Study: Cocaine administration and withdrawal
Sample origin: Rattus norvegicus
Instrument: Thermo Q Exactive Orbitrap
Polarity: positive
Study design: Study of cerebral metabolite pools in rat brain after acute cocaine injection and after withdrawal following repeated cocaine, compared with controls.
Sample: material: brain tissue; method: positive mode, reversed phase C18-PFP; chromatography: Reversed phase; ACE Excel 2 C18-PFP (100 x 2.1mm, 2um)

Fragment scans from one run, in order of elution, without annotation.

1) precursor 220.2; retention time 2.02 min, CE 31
mass	Rel. Int. %
72.1	2
90.1	39
116.0	4
174.2	3
184.1	25
202.1	100

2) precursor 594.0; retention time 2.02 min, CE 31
mass	Rel. Int. %
192.1	2
239.1	6
241.2	1
258.1	4
317.0	2
340.1	1
356.1	2
358.1	1
373.1	1
375.1	9
414.5	3
415.2	10
432.1	100
576.1	3
577.0	3

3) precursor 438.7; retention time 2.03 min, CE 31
mass	Rel. Int. %
152.1	40
172.2	11
196.1	11
204.2	9
223.1	100
224.2	11
276.0	15
301.9	13
302.9	9
309.1	9
319.2	26
320.2	8
362.8	11
373.1	10
412.3	8
420.1	46
421.2	60
422.0	13
428.7	9
429.7	36
430.3	62
431.4	9

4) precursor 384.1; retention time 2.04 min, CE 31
mass	Rel. Int. %
252.1	100
253.1	5

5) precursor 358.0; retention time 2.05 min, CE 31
mass	Rel. Int. %
137.2	2
154.1	3
196.2	100
269.0	2
339.0	1
340.1	6
341.3	1

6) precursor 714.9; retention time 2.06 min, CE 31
mass	Rel. Int. %
356.6	3
358.1	100
499.7	3
520.1	5
535.3	3
552.8	9
573.2	2
594.3	2
603.5	9
604.2	2
612.6	5
665.6	4
669.4	2
670.4	2
671.2	3
681.4	3
682.3	4
684.0	2
687.3	3
695.3	2
696.2	5
697.2	4

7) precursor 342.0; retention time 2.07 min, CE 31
mass	Rel. Int. %
121.1	5
138.2	5
180.1	100
194.1	4
198.6	4
222.0	4
270.2	7
295.2	9
296.1	15
298.2	4
300.2	9
305.9	8
310.6	4
313.2	4
314.3	4
319.3	5
323.1	24
324.1	56
325.0	20
326.1	4
326.9	5
332.5	9

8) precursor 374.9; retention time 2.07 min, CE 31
mass	Rel. Int. %
184.3	7
203.2	5
204.2	6
221.2	10
260.0	4
285.1	6
299.1	10
301.2	4
310.2	5
312.8	6
315.2	8
316.3	9
320.3	5
331.2	4
340.2	56
347.0	6
352.7	4
356.1	31
357.1	45
358.1	100
364.6	6
365.5	8

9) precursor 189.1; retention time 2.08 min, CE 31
mass	Rel. Int. %
132.2	19
143.1	100
171.0	53

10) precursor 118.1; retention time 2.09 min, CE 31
mass	Rel. Int. %
72.1	100
100.1	1

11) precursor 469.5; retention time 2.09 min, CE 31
mass	Rel. Int. %
152.2	4
156.4	9
157.2	62
158.3	7
185.0	100
186.1	12
211.1	4
223.1	6
235.1	3
256.1	12
271.3	5
323.1	6
337.9	4
341.2	5
391.3	4
423.0	7
424.0	4
448.1	7
450.3	4
451.3	15
452.0	22
454.4	8

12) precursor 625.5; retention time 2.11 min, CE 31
mass	Rel. Int. %
256.1	7
275.3	6
391.1	8
419.1	16
494.4	5
503.5	81
504.4	11
532.1	11
540.2	14
558.0	7
559.3	6
563.2	9
563.9	100
565.0	8
571.8	13
572.4	10
579.4	11
580.1	6
601.5	9
607.5	34
610.1	10
613.5	12

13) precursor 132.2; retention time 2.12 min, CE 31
mass	Rel. Int. %
86.1	100

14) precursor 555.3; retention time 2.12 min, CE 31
mass	Rel. Int. %
278.8	3
343.4	6
352.6	3
397.2	6
398.3	2
406.4	4
409.1	4
415.2	17
445.2	7
457.8	3
472.2	10
473.1	6
478.5	7
519.2	3
527.6	4
528.4	4
531.4	6
537.2	31
538.3	3
542.7	2
543.3	100
544.6	2

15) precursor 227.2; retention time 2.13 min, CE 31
mass	Rel. Int. %
100.2	5
117.2	2
209.2	100
210.2	2

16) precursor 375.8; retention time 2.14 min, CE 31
mass	Rel. Int. %
136.1	10
156.2	13
157.1	100
158.2	8
185.0	95
207.2	44
208.1	7
235.1	54
236.2	8
242.1	31
252.7	21
256.0	11
271.2	7
280.3	14
330.7	17
331.8	12
334.7	9
336.5	45
340.2	16
357.1	9
358.0	27
364.8	17

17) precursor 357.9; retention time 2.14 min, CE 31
mass	Rel. Int. %
196.2	75
209.1	10
245.2	12
269.1	100
270.2	15
271.1	14
287.1	10
297.2	15
298.2	33
311.1	17
312.1	11
313.1	13
314.2	14
315.2	10
326.2	21
330.2	11
339.1	43
340.2	29
341.2	23
344.0	11
348.3	16
349.2	16

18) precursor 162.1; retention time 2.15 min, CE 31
mass	Rel. Int. %
87.1	6
101.1	5
102.2	12
105.2	19
113.0	8
114.1	8
115.4	9
116.1	14
117.1	78
118.1	10
119.1	23
121.2	8
129.7	41
131.4	5
132.0	13
133.2	21
134.2	20
135.3	9
143.1	49
144.1	51
145.1	100
162.0	86

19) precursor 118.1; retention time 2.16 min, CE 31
mass	Rel. Int. %
72.1	100

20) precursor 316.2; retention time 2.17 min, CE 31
mass	Rel. Int. %
270.1	100
271.1	14

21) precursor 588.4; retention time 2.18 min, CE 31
mass	Rel. Int. %
215.2	9
243.1	19
244.1	2
445.3	3
495.6	9
501.6	29
507.5	9
516.7	3
521.7	3
528.1	2
530.6	3
538.7	6
544.4	4
546.2	5
548.4	3
564.3	3
567.3	3
570.2	15
570.9	5
574.5	4
576.3	100
577.3	9

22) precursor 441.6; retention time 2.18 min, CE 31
mass	Rel. Int. %
152.2	1
189.1	1
197.1	1
215.1	12
216.2	2
223.4	10
243.1	23
244.1	3
278.9	4
287.7	1
376.6	1
400.4	5
401.7	1
406.5	20
407.5	2
411.7	2
423.4	2
428.1	25
432.5	100
434.0	1
435.1	1

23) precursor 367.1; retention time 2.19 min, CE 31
mass	Rel. Int. %
229.1	12
259.1	1
271.1	4
331.1	12
349.1	100

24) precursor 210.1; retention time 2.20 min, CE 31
mass	Rel. Int. %
191.2	23
192.1	100
193.1	37

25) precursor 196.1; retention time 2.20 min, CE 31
mass	Rel. Int. %
137.1	43
154.0	100
163.9	2
179.1	6

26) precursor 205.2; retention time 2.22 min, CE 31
mass	Rel. Int. %
188.2	100

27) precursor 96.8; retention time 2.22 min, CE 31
mass	Rel. Int. %
69.2	30
78.9	35
97.0	100

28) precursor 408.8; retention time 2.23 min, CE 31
mass	Rel. Int. %
146.1	3
188.1	31
205.1	100

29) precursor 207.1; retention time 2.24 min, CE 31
mass	Rel. Int. %
189.1	100
190.1	9

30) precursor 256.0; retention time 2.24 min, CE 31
mass	Rel. Int. %
239.2	100
